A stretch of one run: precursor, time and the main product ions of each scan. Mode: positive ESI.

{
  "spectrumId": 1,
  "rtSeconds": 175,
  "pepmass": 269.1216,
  "msms": [[269.1192, 100], [171.0449, 59], [267.1568, 15], [267.1212, 10], [121.0621, 7], [172.0456, 7], [193.0810, 6], [130.9829, 5], [191.1156, 5], [140.9987, 5], [142.9351, 5], [267.0840, 5], [169.0392, 4], [213.0999, 4]]
}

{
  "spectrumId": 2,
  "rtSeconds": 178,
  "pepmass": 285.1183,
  "msms": [[285.1153, 100], [187.0402, 34], [283.1142, 24], [205.0563, 19], [205.1293, 17], [209.1088, 14], [198.0827, 10], [283.1584, 9], [282.7626, 9], [244.0859, 9], [283.0639, 9], [170.0420, 8], [153.0926, 7], [220.0620, 7]]
}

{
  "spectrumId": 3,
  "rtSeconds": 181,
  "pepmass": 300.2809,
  "msms": [[300.2775, 100], [264.2317, 7], [263.7341, 6], [141.1428, 6], [235.1662, 5], [140.1424, 5], [185.0247, 4], [257.1960, 4], [291.7652, 4], [220.8687, 4], [255.0841, 4], [262.1692, 4], [137.0957, 3], [169.0882, 3]]
}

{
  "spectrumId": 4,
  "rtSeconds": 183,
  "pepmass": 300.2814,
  "msms": [[300.2781, 100], [140.1422, 7], [264.2283, 4], [220.1037, 4], [160.0882, 4], [219.0959, 3], [235.1728, 3], [241.0851, 3], [193.1278, 3], [221.0817, 3], [260.0799, 3], [240.9893, 2], [270.0633, 2], [224.1284, 2]]
}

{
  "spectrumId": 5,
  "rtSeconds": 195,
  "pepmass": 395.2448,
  "msms": [[395.2404, 100], [393.2260, 31], [315.1295, 2], [279.1537, 2], [289.1910, 1], [393.1819, 1], [95.0529, 1], [309.2426, 1], [124.0498, 1], [191.0672, 1], [199.1457, 1], [115.0783, 1], [290.1395, 1], [298.2058, 1]]
}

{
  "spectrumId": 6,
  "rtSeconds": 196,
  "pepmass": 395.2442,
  "msms": [[395.2412, 100], [393.2222, 50], [356.1725, 5], [195.1050, 5], [137.0468, 4], [279.1582, 4], [350.0054, 4], [201.0772, 4], [268.0783, 4], [149.0999, 4], [283.1308, 4], [293.1092, 4], [192.1058, 3], [230.0399, 3]]
}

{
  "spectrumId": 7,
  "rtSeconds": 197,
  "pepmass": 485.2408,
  "msms": [[485.2338, 100], [430.2932, 52], [413.2691, 31], [412.2857, 30], [470.2868, 28], [448.3053, 21], [466.3185, 17], [181.9835, 15], [483.3065, 14], [177.0873, 14], [237.0752, 14], [448.0742, 14], [481.9413, 14], [319.2356, 13]]
}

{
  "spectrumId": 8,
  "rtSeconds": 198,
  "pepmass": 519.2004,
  "msms": [[519.1949, 100], [475.2094, 3], [475.2481, 2], [228.1060, 2], [315.0554, 2], [484.2108, 2], [165.1030, 2], [474.1510, 2], [281.0783, 2], [362.2079, 2], [400.2129, 2], [468.7965, 2], [123.0785, 2], [384.2612, 2]]
}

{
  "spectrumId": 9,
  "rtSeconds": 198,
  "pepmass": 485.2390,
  "msms": [[485.2355, 100], [470.2870, 52], [431.2830, 50], [412.2809, 45], [413.2738, 38], [414.2668, 37], [483.1292, 37], [483.2097, 29], [250.1021, 28], [158.0850, 27], [202.1030, 26], [161.0972, 25], [165.1337, 23], [153.0901, 23]]
}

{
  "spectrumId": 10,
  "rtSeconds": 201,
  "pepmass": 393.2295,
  "msms": [[393.2240, 100], [391.2041, 3], [217.0807, 3], [211.1223, 3], [236.9858, 3], [239.1631, 2], [320.7823, 2], [353.8804, 2], [278.1517, 2], [280.1241, 2], [310.1667, 2], [195.0983, 2], [213.1487, 2], [307.2293, 2]]
}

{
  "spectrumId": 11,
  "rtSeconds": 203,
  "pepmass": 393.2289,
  "msms": [[393.2252, 100], [197.0140, 4], [279.1553, 4], [175.0798, 4], [249.1523, 4], [278.1494, 4], [248.1418, 3], [149.1023, 3], [171.0374, 3], [365.8342, 3], [261.1048, 3], [154.0026, 3], [207.0992, 3], [373.6529, 3]]
}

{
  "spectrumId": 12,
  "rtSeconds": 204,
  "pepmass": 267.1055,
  "msms": [[267.1035, 100], [187.0391, 29], [265.1799, 4], [265.1398, 4], [199.0730, 4], [219.1410, 4], [163.1150, 3], [185.0800, 3], [149.1371, 3], [195.1387, 3], [183.0465, 3], [251.2021, 3], [233.0689, 3], [239.0994, 3]]
}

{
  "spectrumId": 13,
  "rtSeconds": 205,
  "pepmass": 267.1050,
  "msms": [[267.1033, 100], [187.0390, 18], [265.1439, 7], [229.1383, 6], [153.0951, 6], [260.7578, 6], [199.0784, 6], [251.1767, 6], [123.0410, 5], [150.9674, 5], [164.9957, 5], [181.0423, 5], [121.0687, 5], [162.0763, 5]]
}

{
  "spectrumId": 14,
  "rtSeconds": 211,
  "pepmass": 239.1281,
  "msms": [[239.1261, 100], [237.1469, 13], [162.9748, 9], [180.9827, 5], [171.0349, 3], [213.9228, 3], [147.0558, 2], [198.9969, 2], [105.0678, 2], [167.1064, 2], [209.0947, 2], [146.9931, 2], [195.0551, 2], [211.0564, 2]]
}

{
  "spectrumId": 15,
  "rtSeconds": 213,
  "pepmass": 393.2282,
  "msms": [[393.2255, 100], [391.2096, 56], [278.1489, 11], [305.1707, 10], [375.2207, 6], [279.1590, 5], [391.2858, 5], [349.1971, 5], [132.9882, 4], [277.1531, 4], [278.0202, 4], [351.0771, 4], [366.7068, 4], [390.2578, 4]]
}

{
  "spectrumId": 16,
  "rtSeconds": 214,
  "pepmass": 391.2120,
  "msms": [[391.2099, 100], [278.1490, 16], [277.1359, 6], [249.1469, 6], [389.2231, 5], [135.1244, 4], [359.1048, 4], [307.1569, 4], [219.9174, 4], [248.0981, 4], [372.6506, 4], [313.1119, 4], [373.2455, 4], [316.1339, 3]]
}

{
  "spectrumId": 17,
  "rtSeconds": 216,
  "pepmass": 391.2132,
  "msms": [[391.2104, 100], [278.1496, 16], [279.1564, 14], [389.1974, 6], [277.1383, 5], [307.1489, 5], [249.1455, 4], [389.2515, 4], [271.1308, 3], [348.0609, 3], [359.1576, 3], [272.1050, 3], [323.8920, 3], [353.9150, 3]]
}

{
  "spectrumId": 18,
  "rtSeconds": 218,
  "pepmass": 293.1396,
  "msms": [[293.1365, 100], [291.1623, 21], [291.1922, 13], [121.0302, 9], [291.1113, 8], [191.0618, 6], [186.0197, 6], [197.0979, 5], [284.6971, 5], [213.1230, 5], [160.1387, 5], [123.0808, 5], [217.1194, 5], [256.0610, 5]]
}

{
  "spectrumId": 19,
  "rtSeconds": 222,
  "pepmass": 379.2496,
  "msms": [[379.2458, 100], [377.2309, 12], [191.1031, 2], [237.0754, 2], [276.0955, 2], [203.1485, 2], [342.1010, 2], [128.1442, 2], [196.1045, 2], [223.9529, 2], [226.1983, 2], [302.1476, 1], [376.7413, 1], [227.0132, 1]]
}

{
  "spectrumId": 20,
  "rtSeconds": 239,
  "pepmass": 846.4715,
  "msms": [[846.4620, 100], [379.2422, 5], [663.3369, 5], [747.4077, 4], [730.4018, 4], [324.9279, 3], [510.8543, 3], [692.3427, 3], [791.2458, 3], [226.9562, 3], [709.3711, 3], [768.1657, 3], [843.3598, 3], [367.1833, 3]]
}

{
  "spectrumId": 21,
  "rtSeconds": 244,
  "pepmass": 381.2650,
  "msms": [[381.2610, 100], [379.2450, 87], [348.0644, 3], [319.2270, 2], [324.8882, 2]]
}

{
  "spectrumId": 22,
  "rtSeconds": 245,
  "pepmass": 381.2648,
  "msms": [[381.2609, 100], [379.2432, 44], [360.1913, 2], [329.0989, 2], [361.2535, 2], [105.0354, 1], [219.0767, 1], [331.0262, 1], [378.7561, 1], [161.0919, 1], [332.1969, 1], [361.9575, 1], [365.1871, 1], [339.0555, 1]]
}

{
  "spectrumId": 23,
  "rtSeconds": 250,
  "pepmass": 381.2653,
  "msms": [[381.2630, 100], [379.2439, 10], [357.0802, 1], [200.1693, 1], [223.1716, 1], [284.8245, 1], [271.0716, 1], [193.0493, 1], [379.1999, 1], [193.1250, 1], [313.2068, 1], [293.7681, 1], [321.0503, 1], [137.0503, 1]]
}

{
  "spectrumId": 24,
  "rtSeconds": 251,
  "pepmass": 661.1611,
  "msms": [[661.1521, 100], [237.0750, 15], [430.1273, 8], [381.2596, 8], [659.3029, 8], [502.7978, 7], [561.2627, 7], [238.0784, 6], [133.0983, 6], [431.1449, 6], [175.0406, 6], [197.0923, 6], [243.0204, 6], [618.2073, 6]]
}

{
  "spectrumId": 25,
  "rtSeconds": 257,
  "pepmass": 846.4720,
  "msms": [[846.4614, 100], [377.2311, 9], [747.3965, 7], [226.9432, 7], [662.3613, 6], [663.3456, 5], [437.1933, 5], [497.2478, 5], [619.8908, 5], [844.4927, 5], [320.0668, 4], [437.2786, 4], [332.2044, 4], [697.1857, 4]]
}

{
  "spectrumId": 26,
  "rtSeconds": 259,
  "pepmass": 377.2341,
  "msms": [[377.2299, 100], [375.2162, 9], [135.0502, 2], [279.1563, 2], [348.0717, 2], [361.1932, 1], [181.1225, 1], [302.1230, 1], [307.1461, 1], [150.0272, 1], [204.0827, 1], [220.9307, 1], [163.0837, 1], [199.0108, 1]]
}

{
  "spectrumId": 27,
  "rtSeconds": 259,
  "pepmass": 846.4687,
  "msms": [[846.4586, 100], [437.1859, 13], [663.3217, 12], [647.3336, 9], [681.7219, 9], [719.7261, 9], [668.3444, 8], [175.9554, 8], [215.0361, 8], [299.1173, 8], [227.8444, 7], [752.3438, 7], [607.3041, 7], [808.9337, 7]]
}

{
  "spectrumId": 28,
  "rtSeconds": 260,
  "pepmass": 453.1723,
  "msms": [[453.1665, 100], [377.2362, 13], [374.9120, 10], [451.2362, 9], [447.7202, 7], [414.2496, 7], [159.9824, 7], [413.2690, 7], [434.3327, 7], [232.1426, 6], [451.0904, 6], [313.0941, 6], [451.1295, 6], [319.2365, 6]]
}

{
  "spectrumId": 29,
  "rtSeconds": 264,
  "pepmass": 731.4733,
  "msms": [[377.2275, 100], [378.2326, 32], [437.1952, 16], [452.1105, 8], [377.0228, 8], [438.1963, 7], [306.1422, 7], [142.8622, 7], [379.2328, 7], [695.0743, 7], [313.2031, 6], [527.6292, 6], [270.7078, 6], [334.9196, 5]]
}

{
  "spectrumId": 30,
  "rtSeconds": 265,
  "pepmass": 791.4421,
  "msms": [[437.1919, 100], [438.1971, 44], [377.2314, 11], [439.1999, 8], [440.2027, 5], [226.9530, 3], [353.2000, 3], [436.8459, 2], [437.7699, 2], [434.1876, 2], [343.2286, 2], [442.0618, 2], [313.1328, 2], [788.4485, 2]]
}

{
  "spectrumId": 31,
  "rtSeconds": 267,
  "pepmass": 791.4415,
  "msms": [[437.1932, 100], [438.1994, 20], [377.2320, 10], [439.1999, 9], [267.9088, 4], [437.0788, 4], [438.2905, 4], [379.2466, 3], [435.2416, 3], [156.9434, 3], [362.3820, 3], [378.2281, 3], [377.1815, 3], [277.1545, 3]]
}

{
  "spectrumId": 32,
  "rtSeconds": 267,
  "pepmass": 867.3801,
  "msms": [[453.1672, 100], [454.1707, 35], [455.1637, 11], [437.1925, 9], [226.9606, 6], [613.1155, 5], [710.3646, 5], [438.1906, 4], [580.9581, 4], [591.6472, 4], [433.3917, 4], [561.3474, 4], [633.2224, 4], [377.2239, 3]]
}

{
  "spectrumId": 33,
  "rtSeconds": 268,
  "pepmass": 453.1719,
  "msms": [[453.1667, 100], [216.1440, 8], [252.1303, 8], [166.9831, 7], [369.3032, 7], [135.0828, 7], [395.1566, 7], [437.9078, 7], [141.9504, 6], [338.2430, 6], [375.6643, 6]]
}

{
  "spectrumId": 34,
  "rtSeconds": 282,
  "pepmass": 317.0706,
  "msms": [[317.0677, 100], [315.2308, 14], [153.0326, 9], [217.1391, 7], [102.0926, 6], [246.9989, 5], [305.9059, 5], [264.9008, 5], [225.1458, 5], [219.9115, 5], [162.0130, 5], [143.1051, 4], [145.1049, 4], [158.9546, 4]]
}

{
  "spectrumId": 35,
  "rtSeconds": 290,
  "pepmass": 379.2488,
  "msms": [[379.2450, 100], [377.2309, 40], [279.1585, 7], [333.1582, 5], [155.0518, 5], [243.9399, 4], [339.2038, 4], [366.6802, 4], [168.0857, 4], [281.1185, 4], [341.2622, 4], [223.0900, 3], [337.7819, 3], [280.0717, 3]]
}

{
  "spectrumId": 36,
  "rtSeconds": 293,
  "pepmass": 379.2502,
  "msms": [[379.2457, 100], [377.2309, 12], [175.1432, 2], [377.3280, 1], [270.2268, 1], [262.9671, 1], [315.3203, 1], [210.1003, 1], [371.9966, 1], [257.1768, 1], [325.1718, 1], [151.1190, 1], [271.1667, 1], [355.1440, 1]]
}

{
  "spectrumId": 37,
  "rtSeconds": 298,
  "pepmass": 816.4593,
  "msms": [[816.4510, 100], [699.3636, 9], [633.3408, 8], [632.3275, 7], [274.1393, 7], [477.2942, 6], [226.9533, 6], [315.1721, 5], [460.8455, 5], [101.0035, 5], [380.2495, 5], [166.0405, 5], [355.1593, 5], [647.1976, 5]]
}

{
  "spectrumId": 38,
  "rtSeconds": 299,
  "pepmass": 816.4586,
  "msms": [[816.4532, 100], [632.3232, 8], [314.1693, 6], [671.2139, 5], [345.0448, 5], [685.9694, 5], [646.6556, 4], [716.1961, 4], [327.2353, 4], [704.3727, 4], [653.7811, 4], [645.5123, 4], [708.9016, 4], [749.0832, 4]]
}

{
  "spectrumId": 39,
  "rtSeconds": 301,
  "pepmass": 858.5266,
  "msms": [[858.5182, 100], [331.1573, 15], [331.2058, 13], [840.4725, 12], [507.7509, 11], [343.1437, 10], [762.3795, 10], [506.1511, 10], [656.6909, 10], [773.4672, 10], [661.4126, 9], [573.8282, 9], [228.1031, 8], [421.2308, 8]]
}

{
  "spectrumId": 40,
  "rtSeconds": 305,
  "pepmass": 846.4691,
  "msms": [[846.4598, 100], [844.4971, 18], [844.4398, 12], [674.2960, 8], [602.9666, 8], [470.2173, 8], [772.3472, 8], [288.9171, 8], [747.3873, 8], [745.6934, 7], [842.4929, 6], [542.7874, 6], [780.1716, 6], [499.0071, 6]]
}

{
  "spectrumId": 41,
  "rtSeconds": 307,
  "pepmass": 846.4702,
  "msms": [[846.4620, 100], [844.4904, 7], [843.4959, 5], [702.8101, 4], [720.1752, 4], [788.4183, 4], [249.8535, 4], [447.8973, 4], [662.3414, 4], [635.7646, 4], [673.0768, 4], [770.4566, 3], [729.8215, 3], [818.4951, 3]]
}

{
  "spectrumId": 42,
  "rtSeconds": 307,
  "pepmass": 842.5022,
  "msms": [[788.4215, 100], [747.3732, 64], [695.3637, 54], [288.9272, 50], [713.7428, 50], [401.2329, 47], [772.6127, 47], [729.3923, 46], [440.2806, 44], [791.4025, 44], [307.2056, 43], [550.8344, 42], [662.3199, 41], [564.7386, 38]]
}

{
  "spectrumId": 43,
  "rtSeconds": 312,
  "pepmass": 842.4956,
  "msms": [[842.4893, 100], [816.4621, 36], [788.4161, 35], [437.1908, 31], [817.4681, 30], [564.3842, 28], [765.3552, 27], [577.3807, 26], [229.1112, 26], [746.6778, 25], [820.5252, 24], [839.5468, 24], [794.9510, 24], [226.9510, 23]]
}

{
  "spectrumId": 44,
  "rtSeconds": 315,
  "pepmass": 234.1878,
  "msms": [[234.1856, 100], [105.0331, 22], [122.0574, 17], [135.0497, 8], [104.9763, 7], [194.1055, 6], [194.9549, 6], [198.1048, 6], [184.0911, 5], [191.1057, 5], [212.9690, 5], [217.9559, 5], [175.0905, 5], [185.0680, 5]]
}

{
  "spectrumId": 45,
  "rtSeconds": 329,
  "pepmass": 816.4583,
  "msms": [[816.4526, 100], [632.3294, 13], [814.4476, 12], [717.3887, 12], [452.2122, 10], [670.1982, 8], [223.0927, 8], [446.2895, 8], [743.9006, 7], [284.0894, 7], [711.7339, 7], [509.7704, 7], [284.1631, 7], [513.8408, 7]]
}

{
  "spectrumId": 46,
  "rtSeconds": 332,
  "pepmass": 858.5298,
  "msms": [[856.5048, 100], [677.3681, 41], [226.9515, 37], [835.6554, 34], [682.1696, 33], [393.2004, 31], [571.7938, 29], [788.4770, 28], [816.8676, 28], [473.3714, 27], [779.9271, 27], [710.7471, 26], [292.1944, 26], [302.1821, 26]]
}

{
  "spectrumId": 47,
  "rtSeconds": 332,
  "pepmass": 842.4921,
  "msms": [[842.4799, 100], [724.3422, 72], [816.4343, 69], [554.7419, 57], [730.3756, 56], [505.1214, 54], [290.9505, 49], [294.9464, 48], [427.2073, 48], [662.3402, 46], [838.4943, 46], [602.7957, 45], [612.7120, 43], [644.3297, 43]]
}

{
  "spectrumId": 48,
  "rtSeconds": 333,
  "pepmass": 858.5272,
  "msms": [[858.5250, 100], [856.5060, 30], [772.4716, 6], [729.4023, 6], [632.3718, 5], [346.7069, 5], [773.4631, 5], [684.7712, 5], [711.7928, 5], [776.4515, 5], [805.3663, 5], [237.0692, 5], [238.0938, 5], [437.1805, 5]]
}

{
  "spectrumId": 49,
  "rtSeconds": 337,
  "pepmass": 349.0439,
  "msms": [[186.0148, 100], [349.0400, 33], [188.0098, 10], [271.8917, 8], [151.1534, 7], [225.1429, 7], [189.0397, 6], [271.9573, 6], [347.2138, 6], [142.0808, 6], [144.0663, 5], [237.0938, 5], [268.1795, 5], [253.0697, 5]]
}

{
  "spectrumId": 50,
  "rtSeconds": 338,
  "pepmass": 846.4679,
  "msms": [[846.4570, 100], [844.5002, 9], [828.4720, 5], [662.3279, 5], [800.4722, 4], [147.0461, 4], [158.9846, 3], [468.3742, 3], [486.2377, 3], [829.5215, 3], [776.7784, 3], [239.1698, 3], [362.9393, 3], [453.2331, 3]]
}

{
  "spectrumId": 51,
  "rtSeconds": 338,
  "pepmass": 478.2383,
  "msms": [[478.2330, 100], [476.2963, 18], [440.0053, 8], [476.1814, 7], [357.2476, 7], [134.0976, 7], [475.7515, 7], [145.0689, 7], [379.2447, 6], [424.2110, 6], [220.1712, 6], [412.7270, 6], [155.1012, 6], [135.0757, 6]]
}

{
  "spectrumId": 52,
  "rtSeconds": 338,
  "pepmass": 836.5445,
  "msms": [[832.4704, 100], [833.4706, 77], [223.1336, 17], [719.3860, 14], [648.3445, 14], [834.4642, 14], [320.1986, 13], [831.4714, 12], [171.1129, 12], [453.2229, 12], [834.5235, 12], [647.3551, 11], [681.4387, 11], [715.3981, 11]]
}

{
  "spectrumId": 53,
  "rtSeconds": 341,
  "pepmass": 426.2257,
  "msms": [[423.7191, 100], [424.2242, 70], [424.7228, 17], [370.1219, 6], [109.0681, 6], [384.1675, 6], [368.1793, 5], [423.2634, 5], [132.0533, 5], [415.7324, 5], [338.1365, 5], [168.1320, 5], [410.1362, 5], [210.9464, 5]]
}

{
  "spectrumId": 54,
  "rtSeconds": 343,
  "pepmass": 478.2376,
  "msms": [[478.2326, 100], [423.7217, 10], [424.2194, 3], [475.1379, 3], [277.1577, 2], [226.9620, 2], [455.1373, 2], [426.2243, 2], [196.1432, 2], [424.7187, 2], [206.0493, 2], [450.1744, 2], [333.2099, 2], [343.2280, 2]]
}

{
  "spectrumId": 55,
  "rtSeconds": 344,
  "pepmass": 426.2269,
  "msms": [[423.7199, 100], [424.2218, 63], [424.7250, 26], [288.9204, 11], [283.0304, 11], [217.1017, 11], [383.2358, 10], [135.0480, 10], [152.0404, 10], [124.0077, 9], [225.1278, 9], [375.6843, 9], [211.0708, 9], [323.1938, 9]]
}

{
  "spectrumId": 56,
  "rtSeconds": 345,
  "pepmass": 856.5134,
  "msms": [[856.5034, 100], [853.5192, 18], [853.2119, 16], [854.4677, 13], [854.5203, 13], [100.1214, 12], [238.0939, 12], [661.3798, 11], [837.3712, 11], [853.3079, 10], [454.7092, 10], [109.1029, 10], [579.2283, 10], [743.2827, 9]]
}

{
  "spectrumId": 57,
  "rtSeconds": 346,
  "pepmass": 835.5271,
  "msms": [[831.4695, 100], [832.4727, 67], [833.4771, 20], [647.3530, 7], [646.3528, 5], [648.3576, 5], [732.4075, 5], [714.3943, 4], [715.3905, 4], [452.2180, 4], [709.3638, 3], [734.3982, 3], [453.2207, 3], [710.3593, 3]]
}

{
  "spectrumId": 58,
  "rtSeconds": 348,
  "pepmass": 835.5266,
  "msms": [[831.4708, 100], [832.4744, 80], [833.4761, 23], [830.4666, 4], [647.3411, 3], [237.0736, 2], [732.3965, 2]]
}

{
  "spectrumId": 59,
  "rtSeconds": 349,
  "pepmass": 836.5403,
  "msms": [[832.4739, 100], [833.4747, 94], [834.4711, 23], [831.4738, 16], [648.3584, 13], [647.3503, 12], [454.2086, 11], [836.5343, 10], [816.5045, 9], [309.2150, 9], [453.2363, 8], [404.2568, 8], [424.2279, 8], [323.2620, 8]]
}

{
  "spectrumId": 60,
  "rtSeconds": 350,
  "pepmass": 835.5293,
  "msms": [[831.4699, 100], [832.4734, 59], [833.4736, 26], [647.3466, 6], [733.4108, 6], [648.3497, 5], [452.2121, 4], [453.2164, 4], [714.3947, 4], [715.3942, 4], [732.4077, 4], [709.3677, 4], [830.4769, 4], [454.2091, 3]]
}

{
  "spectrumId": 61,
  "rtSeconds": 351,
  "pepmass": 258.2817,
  "msms": [[258.2796, 100], [256.2613, 21], [256.2982, 19], [180.9482, 13], [48.9754, 9], [242.1340, 8], [198.9153, 8], [228.1298, 8], [237.9154, 8], [159.0824, 8], [189.1625, 8], [237.2129, 8], [217.0839, 8], [178.9876, 7]]
}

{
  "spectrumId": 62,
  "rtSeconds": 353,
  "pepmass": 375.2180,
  "msms": [[375.2136, 100], [164.1079, 13], [274.1636, 9], [261.7707, 8], [222.0977, 8], [299.2031, 7], [344.7264, 7], [301.0443, 7], [346.2388, 7], [261.0853, 6], [135.0571, 6], [319.2267, 6], [373.2787, 6], [130.0708, 6]]
}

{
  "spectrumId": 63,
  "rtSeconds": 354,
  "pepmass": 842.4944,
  "msms": [[842.4832, 100], [747.3757, 90], [748.4341, 75], [816.4631, 71], [168.0647, 60], [751.5082, 60], [469.1880, 55], [730.1270, 54], [806.4724, 53], [567.3705, 51], [732.3767, 51], [701.4061, 49], [728.9013, 49], [331.1674, 48]]
}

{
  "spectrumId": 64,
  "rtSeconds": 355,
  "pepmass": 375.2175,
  "msms": [[375.2144, 100], [288.9269, 6], [336.2395, 6], [317.9089, 6], [109.1027, 6], [275.1501, 6], [304.8586, 6], [306.8915, 5], [163.9923, 5], [356.0108, 5], [373.1534, 5], [229.1380, 5], [323.0253, 5], [281.1648, 5]]
}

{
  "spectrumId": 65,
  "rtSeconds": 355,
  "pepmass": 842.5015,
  "msms": [[733.4116, 100], [326.2061, 93], [350.7018, 93], [246.1204, 91], [470.2212, 91], [825.4674, 89], [651.3604, 87], [662.3889, 87], [161.0945, 85], [759.4354, 85], [840.5637, 85], [839.5829, 84], [816.5026, 82], [220.1710, 80]]
}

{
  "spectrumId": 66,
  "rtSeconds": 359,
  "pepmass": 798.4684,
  "msms": [[798.4612, 100], [795.4496, 12], [780.4518, 12], [598.3468, 11], [679.3232, 11], [137.1306, 10], [305.9265, 9], [717.1547, 9], [277.1809, 9], [341.2066, 9], [226.9509, 8], [641.7501, 8], [680.3974, 8], [418.2127, 8]]
}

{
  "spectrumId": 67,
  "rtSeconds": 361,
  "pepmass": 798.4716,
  "msms": [[798.4647, 100], [796.5481, 21], [693.4266, 10], [794.4662, 9], [679.5159, 8], [500.9076, 8], [596.2024, 8], [283.2080, 8], [289.1574, 8], [644.4006, 7], [693.0671, 7], [498.6961, 7], [194.1195, 7], [634.5609, 7]]
}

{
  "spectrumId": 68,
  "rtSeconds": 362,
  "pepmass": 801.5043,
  "msms": [[801.4980, 100], [798.4607, 58], [799.4632, 47], [798.5414, 10], [737.4919, 5], [431.1368, 5], [315.1721, 5], [772.7954, 5], [745.4545, 5], [264.1725, 5], [528.6270, 5], [185.0573, 5], [780.4468, 5], [244.9823, 4]]
}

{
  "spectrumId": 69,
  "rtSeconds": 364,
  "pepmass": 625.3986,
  "msms": [[625.3907, 100], [367.1946, 7], [141.1026, 6], [210.9985, 6], [376.2043, 5], [496.4006, 5], [331.1497, 5], [435.1961, 5], [207.0849, 5], [325.9080, 5], [539.3845, 5], [623.4101, 5], [371.1671, 5], [473.3235, 5]]
}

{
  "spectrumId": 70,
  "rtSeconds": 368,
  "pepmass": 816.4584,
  "msms": [[816.4518, 100], [813.4811, 85], [812.4792, 72], [814.4831, 47], [632.3232, 16], [711.4482, 13], [695.3588, 11], [630.3564, 10], [675.3975, 10], [712.4371, 10], [633.3733, 9], [718.3927, 9], [217.1253, 8], [435.2628, 8]]
}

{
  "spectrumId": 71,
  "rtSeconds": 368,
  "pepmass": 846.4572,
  "msms": [[846.4504, 100], [844.4756, 22], [816.4412, 15], [747.4024, 12], [729.3737, 12], [664.3635, 11], [425.2638, 9], [349.1926, 9], [235.1323, 8], [434.2668, 8], [155.1088, 8], [530.2300, 8], [620.1491, 8], [692.4332, 8]]
}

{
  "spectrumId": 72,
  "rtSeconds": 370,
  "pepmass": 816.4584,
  "msms": [[816.4493, 100], [812.4752, 64], [813.4835, 41], [814.4816, 24], [452.2162, 22], [701.3723, 11], [751.4813, 11], [694.3443, 7], [632.3257, 6], [633.3349, 6], [711.4202, 6], [353.1449, 5], [561.2484, 5], [154.0816, 5]]
}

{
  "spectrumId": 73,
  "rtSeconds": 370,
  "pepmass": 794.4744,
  "msms": [[794.4726, 100], [430.2365, 83], [331.1643, 81], [529.3016, 81], [317.1782, 70], [228.0999, 56], [248.1309, 52], [185.1322, 49], [402.2462, 49], [791.5057, 45], [790.4963, 44], [218.1191, 42], [332.1653, 41], [431.2452, 39]]
}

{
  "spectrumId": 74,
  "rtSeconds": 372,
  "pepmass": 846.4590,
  "msms": [[844.4803, 100], [846.4509, 71], [660.3626, 19], [452.2237, 11], [254.1535, 10], [173.1025, 10], [747.4033, 9], [308.9067, 9], [203.0774, 9], [381.1461, 9], [395.1640, 9], [727.3961, 8], [131.0534, 8], [660.6282, 8]]
}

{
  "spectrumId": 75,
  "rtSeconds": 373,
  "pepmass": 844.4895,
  "msms": [[844.4837, 100], [722.3705, 8], [706.3464, 6], [746.4125, 6], [353.1481, 6], [842.4830, 6], [660.3676, 5], [632.5273, 5], [724.4177, 5], [750.9263, 5], [425.2517, 4], [467.2253, 4], [649.6255, 4], [728.3967, 4]]
}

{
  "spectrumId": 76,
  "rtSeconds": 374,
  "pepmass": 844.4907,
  "msms": [[844.4864, 100], [745.4142, 5], [713.3833, 5], [816.4482, 4], [731.3915, 4], [724.3965, 3], [551.3257, 3], [724.6108, 3], [288.1601, 3], [291.1580, 3], [814.4923, 3], [662.3438, 3], [728.4116, 3], [747.3693, 3]]
}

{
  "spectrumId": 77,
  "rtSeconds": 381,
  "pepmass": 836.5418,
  "msms": [[833.4833, 100], [832.4726, 85], [834.4830, 19], [718.3982, 14], [733.4182, 13], [769.7281, 13], [832.2130, 13], [132.9951, 12], [647.3464, 11], [649.3617, 11], [551.2973, 10], [262.9480, 9], [163.1119, 9], [125.0940, 8]]
}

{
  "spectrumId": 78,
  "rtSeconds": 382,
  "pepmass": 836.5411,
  "msms": [[832.4722, 100], [833.4724, 61], [834.4660, 33], [831.4570, 12], [707.4846, 11], [226.9526, 10], [718.4065, 10], [833.4051, 9], [539.2505, 9], [711.4050, 8], [256.1551, 8], [331.2040, 8], [354.1396, 8], [734.4398, 8]]
}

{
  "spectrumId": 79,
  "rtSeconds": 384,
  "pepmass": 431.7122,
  "msms": [[307.2634, 100], [431.7137, 27], [263.2368, 24], [308.2656, 22], [245.2248, 17], [133.0890, 14], [413.3242, 14], [430.1451, 14], [383.6798, 12], [423.7296, 10], [235.9120, 10], [374.7077, 10], [414.3244, 10], [99.0467, 9]]
}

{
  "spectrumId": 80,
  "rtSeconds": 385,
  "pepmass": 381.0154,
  "msms": [[217.9866, 100], [381.0119, 82], [317.0665, 60], [250.9724, 28], [186.0158, 26], [218.9919, 17], [187.0165, 16], [318.0717, 16], [153.0334, 15], [379.2431, 15], [311.1869, 15], [219.9822, 13], [310.2163, 13], [350.1877, 12]]
}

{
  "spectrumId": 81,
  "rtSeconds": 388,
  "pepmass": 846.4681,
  "msms": [[846.4588, 100], [844.4827, 56], [816.4450, 22], [817.4561, 13], [646.3479, 10], [713.3891, 7], [825.4972, 6], [487.2202, 6], [665.3437, 5], [745.3868, 5], [759.4305, 5], [272.8311, 5], [622.4709, 4], [663.3484, 4]]
}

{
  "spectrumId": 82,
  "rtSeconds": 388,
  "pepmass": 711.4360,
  "msms": [[711.4307, 100], [598.3503, 21], [423.7245, 18], [288.1599, 15], [599.3454, 14], [600.3524, 11], [220.0975, 10], [423.2074, 9], [365.1839, 7], [676.4428, 7], [213.0737, 7], [575.2449, 7], [331.1970, 7], [422.7475, 7]]
}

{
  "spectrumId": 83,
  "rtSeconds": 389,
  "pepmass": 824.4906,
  "msms": [[647.3657, 100], [743.4606, 74], [744.4611, 45], [732.4194, 33], [731.4021, 28], [648.3591, 27], [646.3469, 25], [452.2145, 23], [713.3818, 23], [331.2012, 19], [359.1987, 18], [822.5027, 15], [228.1000, 15], [824.4882, 14]]
}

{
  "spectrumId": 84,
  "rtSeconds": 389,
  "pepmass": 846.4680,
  "msms": [[846.4580, 100], [844.4811, 76], [816.4500, 20], [817.4451, 12], [662.3302, 7], [452.2184, 7], [759.4316, 7], [633.3241, 6], [745.4167, 6], [466.1982, 6], [548.4091, 6], [729.3943, 6], [301.2112, 6], [311.1714, 6]]
}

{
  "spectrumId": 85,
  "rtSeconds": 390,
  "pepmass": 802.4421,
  "msms": [[802.4341, 100], [533.3577, 98], [437.2650, 56], [179.1421, 27], [100.1119, 24], [401.2759, 20], [438.2720, 15], [211.0952, 15], [788.5101, 13], [262.1369, 12], [246.1135, 12], [534.3650, 11], [298.2106, 10], [331.2050, 10]]
}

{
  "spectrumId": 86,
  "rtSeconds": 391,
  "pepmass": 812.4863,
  "msms": [[812.4777, 100], [809.4891, 14], [810.4910, 13], [808.4843, 11], [444.2481, 10], [445.2512, 5], [331.2015, 4], [707.4339, 3], [794.4631, 3], [262.1455, 3], [543.3102, 2], [708.4411, 2], [228.1029, 2], [438.2653, 2]]
}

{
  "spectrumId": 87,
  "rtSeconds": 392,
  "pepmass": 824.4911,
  "msms": [[647.3636, 100], [743.4534, 88], [732.4092, 47], [713.3981, 34], [444.2500, 34], [744.4628, 34], [822.5140, 29], [646.3436, 24], [331.2020, 23], [644.3842, 22], [648.3598, 21], [332.1655, 20], [452.2081, 19], [731.3878, 16]]
}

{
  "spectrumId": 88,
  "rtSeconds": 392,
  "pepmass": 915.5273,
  "msms": [[915.5171, 100], [743.4639, 12], [444.8526, 11], [830.4562, 11], [255.0490, 10], [435.2250, 9], [289.1673, 9], [409.1491, 9], [469.0678, 9], [498.2246, 9], [362.9202, 9], [651.5638, 8], [689.2832, 8], [714.3486, 8]]
}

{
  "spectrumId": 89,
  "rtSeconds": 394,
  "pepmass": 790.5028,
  "msms": [[790.4980, 100], [297.2167, 36], [438.2964, 26], [325.2140, 18], [228.1593, 16], [424.2855, 9], [229.1703, 7], [439.2943, 6], [788.4600, 6], [525.3212, 6], [283.1980, 4], [194.1151, 4], [212.1301, 4], [226.9531, 4]]
}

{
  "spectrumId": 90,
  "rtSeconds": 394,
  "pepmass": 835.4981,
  "msms": [[832.4813, 100], [833.4879, 59], [831.4704, 23], [835.4897, 7]]
}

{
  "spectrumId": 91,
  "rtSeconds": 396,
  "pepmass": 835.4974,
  "msms": [[832.4833, 100], [833.4857, 75], [831.4717, 24], [648.3595, 7], [733.4168, 6], [835.4934, 5], [715.4056, 5], [649.3660, 4], [452.2118, 3], [453.2217, 3], [734.4225, 3], [716.4077, 3], [470.2255, 2], [692.3636, 2]]
}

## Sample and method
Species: Cyanobacteria
Mass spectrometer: maXis
Preparation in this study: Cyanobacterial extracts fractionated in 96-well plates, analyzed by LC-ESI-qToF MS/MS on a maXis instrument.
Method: LC-ESI-qToF MS/MS, maXis
Data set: Cyanobacteria
